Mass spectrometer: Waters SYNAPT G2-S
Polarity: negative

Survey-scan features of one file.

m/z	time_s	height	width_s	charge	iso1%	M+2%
287.0367	768	3.8e3	12	-	-	-
188.9890	768	3.5e3	34	-	-	-
201.1130	768	2.2e3	21	-	-	-
247.0251	770	7.1e3	42	-	-	-
430.0520	770	4.3e3	54	-	-	-
776.5442	770	3.9e3	21	-	-	-
330.9845	772	8.4e3	23	-	-	-
185.0301	772	3.7e3	13	-	-	-
362.0554	772	3.4e3	32	-	-	-
176.0478	772	3.2e3	26	-	-	-
187.0028	774	8.0e3	61	-	-	-
280.9889	774	5.8e3	21	-	-	-
225.0235	774	5.5e3	25	-	-	-
241.0023	774	3.7e3	42	-	-	-
356.1592	774	2.9e3	71	-	-	-
155.9503	774	2.7e3	49	-	-	-
316.9503	776	6.7e3	25	-	-	-
172.9483	776	4.4e3	15	-	-	-
349.0115	776	3.6e3	21	-	-	-
315.0684	776	3.1e3	19	-	-	-
361.1472	776	3.0e3	19	-	-	-
296.9465	776	2.6e3	21	-	-	-
222.0034	776	2.1e3	15	-	-	-
313.0024	779	5.1e3	13	-	-	-
837.5722	779	3.7e3	9	-	-	-
582.9808	779	3.4e3	35	-	-	-
147.0276	779	3.1e3	49	-	-	-
307.9090	779	3.0e3	25	-	-	-
299.9172	779	2.9e3	9	-	-	-
238.8144	779	2.3e3	19	-	-	-
111.0091	779	2.0e3	21	-	-	-
290.0603	781	1.1e4	15	-	-	-
267.1021	781	4.8e3	63	-	-	-
231.9776	781	4.8e3	12	-	-	-
244.9658	781	4.4e3	16	-	-	-
358.9980	781	4.3e3	19	-	-	-
232.9824	781	3.8e3	11	-	-	-
397.1221	781	3.5e3	13	-	-	-
204.9895	781	3.1e3	25	-	-	-
384.1843	781	3.1e3	19	-	-	-
381.0395	781	2.7e3	24	-	-	-
238.8205	781	2.6e3	13	-	-	-
377.1574	781	2.5e3	21	-	-	-
342.9829	783	7.8e3	13	-	-	-
267.0067	783	6.5e3	36	-	-	-
192.9861	783	5.6e3	36	-	-	-
312.8329	783	5.1e3	21	-	-	-
401.0381	783	4.7e3	16	-	-	-
151.0407	783	4.6e3	60	-	-	-
330.9725	783	4.6e3	13	-	-	-
358.9839	783	3.5e3	19	-	-	-
304.9767	783	3.2e3	19	-	-	-
270.9961	785	7.0e3	26	-	-	-
359.1404	785	5.0e3	25	-	-	-
185.0177	785	5.0e3	17	-	-	-
193.0322	785	4.1e3	38	-	-	-
234.0355	785	3.7e3	17	-	-	-
216.0069	785	3.5e3	29	-	-	-
418.9727	785	3.2e3	21	-	-	-
431.1884	785	2.7e3	17	-	-	-
316.0384	785	2.5e3	14	-	-	-
166.9558	785	2.2e3	16	-	-	-
451.0277	787	6.2e3	19	-	-	-
221.0050	787	5.8e3	19	-	-	-
234.0302	787	3.8e3	38	-	-	-
277.0904	787	3.8e3	27	-	-	-
145.0493	787	2.6e3	14	-	-	-
262.9108	787	1.9e3	16	-	-	-
323.0152	789	7.2e3	19	-	-	-
207.0073	789	3.2e3	25	-	-	-
220.9522	789	2.6e3	24	-	-	-
446.0200	789	2.1e3	25	-	-	-
390.0581	791	6.1e3	30	-	-	-
315.0565	791	3.0e3	23	-	-	-
336.2232	791	2.5e3	19	-	-	-
213.0107	793	9.5e3	32	-	-	-
390.9987	793	7.1e3	17	-	-	-
185.0004	793	6.9e3	30	-	-	-
216.9836	793	5.9e3	21	-	-	-
258.9896	793	5.4e3	29	-	-	-
225.0537	793	4.9e3	29	-	-	-
199.0340	793	3.3e3	14	-	-	-
271.2295	793	3.3e3	21	-	-	-
178.9922	793	3.0e3	21	-	-	-
119.0487	793	2.3e3	12	-	-	-
149.9959	793	2.2e3	23	-	-	-
465.0516	795	7.2e3	23	-	-	-
292.9781	795	6.3e3	25	-	-	-
139.0076	795	4.3e3	13	-	-	-
196.0022	795	3.5e3	19	-	-	-
507.0986	795	3.5e3	18	-	-	-
335.0114	795	3.3e3	19	-	-	-
115.9493	795	2.3e3	17	-	-	-
303.1963	795	2.2e3	15	-	-	-
179.0079	797	5.5e3	56	-	-	-
342.9693	797	3.8e3	19	-	-	-
272.9359	797	3.7e3	29	-	-	-
292.9856	800	6.3e3	19	-	-	-
174.9976	800	4.1e3	38	-	-	-
188.9460	800	3.7e3	27	-	-	-
220.1774	800	3.6e3	33	-	-	-
179.0410	800	3.0e3	17	-	-	-
166.0601	800	2.8e3	13	-	-	-
343.0357	800	2.8e3	19	-	-	-
376.9820	800	2.7e3	15	-	-	-
147.0042	800	2.3e3	27	-	-	-
184.8624	800	2.0e3	21	-	-	-
181.0020	802	1.7e4	158	-	-	-
273.0133	802	6.8e3	29	-	-	-
326.0430	802	4.8e3	48	-	-	-
408.1867	802	2.7e3	37	-	-	-
363.0860	804	8.2e3	23	-	-	-
246.9831	804	7.0e3	19	-	-	-
236.9573	804	6.4e3	12	-	-	-
351.2168	804	4.9e3	23	-	-	-
217.0262	804	3.9e3	13	-	-	-
173.9946	804	3.2e3	29	-	-	-
376.0210	804	2.9e3	19	-	-	-
301.0413	806	4.9e3	13	-	-	-
196.0228	806	4.8e3	11	-	-	-
277.0140	806	3.9e3	15	-	-	-
228.0066	806	2.4e3	17	-	-	-
204.9287	806	2.1e3	14	-	-	-
211.0055	808	5.2e3	19	-	-	-
261.0137	808	4.0e3	14	-	-	-
157.9285	808	2.4e3	18	-	-	-
368.9764	810	5.8e3	37	-	-	-
568.9725	810	3.3e3	31	-	-	-
165.0356	810	3.0e3	19	-	-	-
322.2075	810	2.7e3	21	-	-	-
305.9089	810	2.4e3	23	-	-	-
317.0181	812	5.3e3	19	-	-	-
182.0446	812	2.8e3	16	-	-	-
174.9308	812	2.0e3	14	-	-	-
192.9277	814	3.6e3	13	-	-	-
156.9458	814	1.9e3	16	-	-	-
233.0265	816	7.4e3	15	-	-	-
242.9854	816	5.4e3	17	-	-	-
353.1397	816	3.3e3	30	-	-	-
313.0463	816	3.1e3	23	-	-	-
209.0131	818	8.6e3	84	-	-	-
201.0426	818	2.7e3	23	-	-	-
173.9896	818	2.5e3	19	-	-	-
208.0131	821	5.3e4	177	-	-	-
210.0096	821	2.7e4	192	1	24	-
568.9867	821	4.0e3	17	-	-	-
198.0189	823	8.5e3	65	-	-	-
246.9700	823	3.8e3	15	-	-	-
195.0634	825	3.6e3	16	-	-	-
293.0834	827	1.5e4	186	-	-	-
582.9843	827	7.4e3	19	-	-	-
162.0351	827	6.8e3	126	-	-	-
322.2123	827	4.4e3	31	-	-	-
336.2288	827	4.0e3	23	-	-	-
311.4008	827	3.9e3	11	-	-	-
356.1522	827	3.9e3	21	-	-	-
222.8384	827	3.1e3	19	-	-	-
407.1843	829	2.6e4	21	1	22	-
312.0049	829	1.8e4	23	-	-	-
239.0655	829	1.3e4	147	-	-	-
328.8086	829	1.1e4	21	-	-	-
515.1246	829	1.0e4	19	-	-	-
447.1407	829	1.0e4	16	-	-	-
279.1059	829	8.0e3	21	-	-	-
397.1262	829	7.7e3	21	-	-	-
355.2024	829	6.1e3	21	-	-	-
515.0443	829	5.5e3	14	-	-	-
335.1658	829	5.2e3	15	-	-	-
536.8805	829	4.8e3	8	-	-	-
296.9789	829	4.7e3	16	-	-	-
272.9321	829	3.9e3	21	-	-	-
466.3050	829	3.8e3	10	-	-	-
248.9591	831	7.3e4	14	-	-	-
112.9850	831	6.5e4	18	-	-	-
316.9470	831	3.9e4	14	-	-	-
395.1277	831	3.8e4	34	-	-	-
180.9728	831	2.9e4	16	-	-	-
223.0250	831	2.0e4	26	-	-	-
264.9328	831	1.8e4	14	-	-	-
390.0543	831	1.2e4	21	-	-	-
338.2000	831	1.1e4	31	-	-	-
384.9310	831	1.1e4	10	-	-	-
300.9896	831	9.3e3	15	-	-	-
273.0093	831	9.0e3	10	-	-	-
254.9150	831	8.7e3	16	-	-	-
348.8933	831	8.4e3	14	-	-	-
277.1432	831	8.3e3	38	-	-	-
218.0039	831	8.3e3	48	-	-	-
192.9861	831	7.7e3	8	-	-	-
196.0199	831	7.7e3	19	-	-	-
286.8592	831	7.6e3	14	-	-	-
338.0002	831	7.6e3	33	-	-	-
400.9039	831	7.4e3	14	-	-	-
351.2138	831	7.1e3	12	-	-	-
224.0001	831	6.8e3	15	-	-	-
484.8702	831	6.7e3	12	-	-	-
209.0764	831	6.1e3	19	-	-	-
416.8777	831	5.9e3	14	-	-	-
176.0482	831	5.6e3	44	-	-	-
394.1701	831	5.5e3	16	-	-	-
366.0212	831	5.3e3	15	-	-	-
137.0247	831	5.3e3	79	-	-	-
241.0089	831	4.8e3	27	-	-	-
220.1762	831	4.7e3	27	-	-	-
305.0179	831	4.6e3	40	-	-	-
255.2339	831	4.3e3	25	-	-	-
302.9857	831	4.1e3	19	-	-	-
158.0812	831	3.7e3	29	-	-	-
266.0042	833	5.2e4	225	-	-	-
238.0098	833	2.4e4	227	-	-	-
290.0608	833	2.4e4	26	-	-	-
332.9205	833	1.7e4	16	-	-	-
394.0279	833	1.1e4	23	-	-	-
209.0160	833	9.2e3	15	-	-	-
270.8911	833	8.9e3	19	3	57	-
404.0667	833	8.8e3	21	-	-	-
507.0922	833	8.5e3	25	-	-	-
233.9712	833	7.8e3	50	-	-	-
205.0076	833	6.5e3	19	-	-	-
531.0953	833	6.5e3	21	-	-	-
280.9058	833	6.2e3	10	-	-	-
228.9818	833	4.8e3	21	-	-	-
382.1610	833	4.7e3	25	-	-	-
178.0514	833	4.7e3	33	-	-	-
303.1993	833	4.4e3	12	-	-	-
363.2192	833	3.8e3	16	-	-	-
304.0744	835	1.6e4	21	-	-	-
236.9569	835	1.5e4	14	-	-	-
157.0107	835	1.5e4	181	-	-	-
220.0167	835	1.1e4	16	-	-	-
292.9861	835	1.1e4	16	-	-	-
233.1530	835	8.4e3	34	-	-	-
196.9813	835	7.9e3	37	-	-	-
401.0370	835	7.1e3	21	-	-	-
241.0507	835	7.0e3	16	-	-	-
138.0195	835	6.9e3	199	-	-	-
221.0038	835	6.6e3	19	-	-	-
362.9894	835	6.5e3	12	-	-	-
208.0698	835	6.0e3	103	-	-	-
468.9967	835	5.1e3	10	-	-	-
173.0794	835	3.6e3	58	-	-	-
207.0676	835	3.5e3	14	-	-	-
213.0135	837	1.1e4	17	-	-	-
587.0113	837	9.7e3	19	-	-	-
324.0314	837	5.7e3	27	-	-	-
524.9763	837	5.6e3	12	-	-	-
168.0296	837	5.4e3	96	-	-	-
341.0016	839	8.8e4	28	-	-	-
237.0337	839	2.6e4	93	-	-	-
193.0353	839	1.8e4	13	-	-	-
173.0232	839	1.2e4	47	-	-	-
445.0185	842	4.4e5	11	1	17	-
379.1545	842	2.0e5	42	1	21	9
134.8937	842	8.9e4	34	-	-	-
135.8936	842	1.1e4	28	-	-	-
116.9277	844	3.5e5	32	-	-	-
577.0740	844	1.4e5	21	1	26	23
530.9692	844	1.4e5	8	-	-	-
532.9669	844	7.3e4	8	-	-	-
546.9505	844	7.3e4	19	-	-	-
663.0199	844	4.9e4	14	-	-	-
341.1073	844	4.3e4	19	-	-	-
136.8911	844	3.6e4	30	-	-	-
678.9982	844	3.6e4	10	-	-	-
335.2225	844	3.2e4	19	-	-	-
540.9920	844	2.5e4	13	-	-	-
315.1694	844	2.2e4	19	-	-	-
462.9822	846	3.0e5	8	1	19	47
344.8500	846	2.7e5	8	-	-	-
488.7869	846	2.3e5	6	1	28	-
595.0372	846	1.8e5	10	-	-	-
508.9886	846	1.7e5	13	1	20	48
296.8671	846	1.5e5	8	-	-	-
492.7807	846	1.5e5	6	-	-	-
192.9275	846	1.4e5	10	-	-	-
298.8634	846	1.2e5	8	-	-	-
158.9776	846	9.8e4	10	-	-	-
250.8617	846	9.6e4	8	-	-	-
597.0336	846	9.3e4	10	-	-	-
312.8630	846	8.4e4	8	-	-	-
202.9278	846	8.2e4	8	-	-	-
562.7227	846	7.1e4	8	-	-	-
158.9380	846	6.9e4	8	-	-	-
641.0394	846	6.3e4	12	-	-	-
174.8631	846	5.2e4	14	-	-	-
366.7823	846	4.5e4	8	-	-	-
742.9666	846	4.1e4	14	-	-	-
114.9479	846	3.7e4	9	-	-	-
643.0352	846	3.6e4	10	-	-	-
487.0642	846	2.5e4	11	-	-	-
176.8589	846	2.5e4	10	-	-	-
337.8603	848	4.3e5	8	-	-	-
322.8847	848	3.7e5	6	-	-	-
319.8875	848	3.6e5	6	-	-	-
334.8630	848	2.6e5	6	-	-	-
189.9307	848	2.5e5	6	-	-	-
459.0981	848	2.3e5	8	-	-	-
145.9402	848	1.9e5	8	-	-	-
339.8564	848	1.9e5	6	-	-	-
470.8134	848	1.7e5	6	-	-	-
324.8791	848	1.6e5	8	-	-	-
456.1003	848	1.4e5	8	-	-	-
485.7904	848	1.2e5	6	-	-	-
461.0924	848	1.1e5	12	1	27	-
487.7859	848	9.6e4	6	-	-	-
314.8601	848	5.7e4	8	-	-	-
473.1149	848	5.7e4	8	-	-	-
486.7845	848	5.3e4	8	-	-	-
101.9504	848	5.2e4	8	-	-	-
487.1271	848	4.2e4	8	-	-	-
456.8327	848	4.0e4	8	-	-	-
414.7903	848	3.8e4	10	-	-	-
638.0436	848	3.6e4	10	-	-	-
102.9311	848	2.9e4	8	-	-	-
156.8906	848	2.5e4	12	-	-	-
304.9114	850	2.7e5	8	-	-	-
441.1239	850	1.6e5	10	-	-	-
231.9304	850	1.3e5	26	1	20	-
146.9603	850	1.3e5	10	-	-	-
187.9408	850	1.2e5	23	-	-	-
130.9655	850	9.0e4	10	-	-	-
623.0679	850	6.9e4	14	-	-	-
524.2729	850	5.8e4	19	1	33	-
589.0505	850	5.8e4	8	-	-	-
129.9352	850	4.0e4	14	-	-	-
173.9257	850	3.7e4	12	-	-	-
246.8830	850	3.6e4	10	-	-	-
498.1022	850	3.6e4	10	-	-	-
200.8784	850	3.4e4	8	-	-	-
500.2768	850	3.2e4	17	-	-	-
592.0418	850	3.0e4	10	-	-	-
199.8501	850	2.8e4	14	-	-	-
814.5877	850	2.5e4	10	-	-	-
436.7905	850	2.3e4	8	-	-	-
574.9732	850	2.3e4	17	-	-	-
1038.6413	850	1.8e4	14	-	-	-
323.1692	852	2.3e5	26	1	20	-
183.0112	852	1.7e5	26	1	15	-
341.1961	852	1.6e5	19	1	19	-
457.0988	852	1.3e5	10	1	31	-
836.5726	852	1.1e5	12	1	53	-
747.5527	852	8.1e4	16	-	-	-
395.2441	852	8.0e4	18	1	22	-
790.5867	852	7.8e4	16	1	55	-
770.5068	852	7.7e4	10	1	60	-
362.8728	852	7.5e4	16	1	31	-
571.2857	852	6.8e4	12	-	-	-
687.5404	852	6.5e4	10	-	-	-
778.5373	852	6.5e4	16	-	-	-
748.5458	852	6.5e4	10	-	-	-
774.5324	852	5.8e4	12	1	58	-
316.8675	852	5.8e4	25	-	-	-
367.2246	852	4.7e4	21	-	-	-
557.3086	852	4.5e4	15	-	-	-
730.5710	852	4.4e4	14	-	-	-
746.5090	852	4.3e4	12	-	-	-
393.1708	852	4.2e4	36	-	-	-
772.5225	852	3.7e4	14	-	-	-
465.3010	852	3.6e4	16	-	-	-
788.5714	852	3.4e4	14	-	-	-
293.0876	852	3.3e4	12	-	-	-
447.8091	852	3.2e4	8	-	-	-
157.9305	852	3.2e4	18	-	-	-
583.3205	852	3.1e4	8	-	-	-
188.9400	852	3.0e4	24	-	-	-
645.3220	852	3.0e4	12	-	-	-
869.5455	852	2.5e4	10	-	-	-
864.5957	852	2.4e4	12	-	-	-
599.3143	852	2.4e4	10	-	-	-
191.9347	852	2.1e4	10	-	-	-
391.2481	852	2.0e4	14	-	-	-
143.9506	852	2.0e4	15	-	-	-
812.5709	852	2.0e4	10	-	-	-
359.1428	852	1.8e4	17	-	-	-
309.1709	854	3.4e5	21	1	16	-
337.1910	854	2.0e5	25	1	21	-
776.5161	854	2.0e5	10	-	-	-
293.1776	854	1.8e5	28	1	17	-
301.1559	854	1.7e5	42	1	18	-
381.2295	854	1.4e5	19	1	22	-
493.1084	854	8.4e4	15	-	-	-
396.1430	854	7.7e4	19	-	-	-
885.5417	854	6.6e4	10	1	60	-
507.2694	854	5.1e4	12	-	-	-
321.2072	854	4.9e4	21	-	-	-
545.2412	854	4.2e4	14	-	-	-
568.9736	854	4.0e4	12	-	-	-
485.2197	854	3.8e4	10	-	-	-
479.0735	854	3.7e4	13	-	-	-
843.5289	854	3.7e4	12	-	-	-
619.2850	854	3.6e4	8	-	-	-
509.2836	854	3.2e4	19	-	-	-
569.0991	854	3.1e4	23	-	-	-
197.0259	854	2.9e4	23	-	-	-
216.8525	854	2.8e4	21	-	-	-
373.1614	854	2.7e4	16	-	-	-
310.5171	854	2.7e4	10	-	-	-
750.5408	854	2.6e4	12	-	-	-
218.9882	854	2.5e4	21	-	-	-
330.1712	854	2.5e4	12	-	-	-
